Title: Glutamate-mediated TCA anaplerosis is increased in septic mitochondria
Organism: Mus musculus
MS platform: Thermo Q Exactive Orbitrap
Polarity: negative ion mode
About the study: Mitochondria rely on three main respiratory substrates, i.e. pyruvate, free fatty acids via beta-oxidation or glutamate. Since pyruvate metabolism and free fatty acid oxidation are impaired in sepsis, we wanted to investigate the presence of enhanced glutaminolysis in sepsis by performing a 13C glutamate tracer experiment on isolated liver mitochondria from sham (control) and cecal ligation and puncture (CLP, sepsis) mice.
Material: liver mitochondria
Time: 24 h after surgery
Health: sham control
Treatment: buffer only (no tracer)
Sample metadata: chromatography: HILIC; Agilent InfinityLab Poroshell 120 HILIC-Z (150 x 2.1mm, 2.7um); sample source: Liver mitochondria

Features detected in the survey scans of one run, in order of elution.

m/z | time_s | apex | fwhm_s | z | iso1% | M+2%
295.240 | 1463 | 2.2e5 | 12 | 1 | 20 | -
215.130 | 1465 | 8.9e5 | 8 | - | - | -
355.261 | 1465 | 8.0e5 | 12 | 1 | 20 | -
237.112 | 1465 | 2.2e5 | 6 | - | - | -
227.130 | 1465 | 1.1e6 | 8 | 1 | 14 | -
214.146 | 1465 | 2.3e5 | 9 | - | - | -
140.109 | 1466 | 2.9e5 | 34 | - | - | -
339.182 | 1466 | 2.5e5 | 6 | 1 | 20 | -
300.255 | 1467 | 2.3e6 | 9 | 1 | 17 | -
358.261 | 1468 | 4.1e5 | 8 | 1 | 23 | -
216.161 | 1470 | 1.7e6 | 13 | 1 | 12 | -
181.010 | 1471 | 2.1e5 | 60 | - | - | -
230.177 | 1472 | 4.2e5 | 17 | - | - | -
139.077 | 1472 | 3.9e6 | 3 | - | - | -
223.021 | 1473 | 2.3e6 | 137 | - | - | -
345.017 | 1473 | 4.8e5 | 98 | - | - | -
263.013 | 1473 | 4.5e5 | 73 | - | - | -
241.107 | 1474 | 2.5e6 | 61 | - | - | -
387.028 | 1474 | 6.9e5 | 109 | - | - | -
217.145 | 1475 | 7.6e5 | 8 | 1 | 11 | -
185.044 | 1477 | 7.2e5 | 112 | - | - | -
206.119 | 1477 | 2.8e5 | 9 | - | - | -
211.135 | 1478 | 4.9e6 | 21 | - | - | -
103.040 | 1478 | 4.1e6 | 209 | - | - | -
170.156 | 1478 | 1.2e6 | 8 | 1 | 8 | -
127.015 | 1478 | 1.0e6 | 275 | - | - | -
324.144 | 1478 | 8.2e5 | 8 | - | - | -
129.092 | 1478 | 5.7e5 | 8 | - | - | -
114.093 | 1478 | 1.9e5 | 18 | - | - | -
494.336 | 1478 | 3.8e5 | 9 | - | - | -
513.429 | 1478 | 2.4e5 | 8 | 1 | 32 | -
446.387 | 1478 | 2.1e5 | 9 | 1 | 30 | -
366.264 | 1479 | 3.6e6 | 8 | 1 | 20 | 2
448.267 | 1479 | 9.2e5 | 8 | 1 | 23 | -
285.257 | 1479 | 2.5e5 | 4 | - | - | -
569.528 | 1479 | 2.7e5 | 6 | 1 | 41 | -
591.510 | 1479 | 2.1e5 | 6 | 1 | 40 | -
240.161 | 1480 | 1.1e6 | 8 | 1 | 13 | -
208.135 | 1480 | 8.3e5 | 9 | 1 | 12 | -
224.166 | 1480 | 2.0e5 | 14 | - | - | -
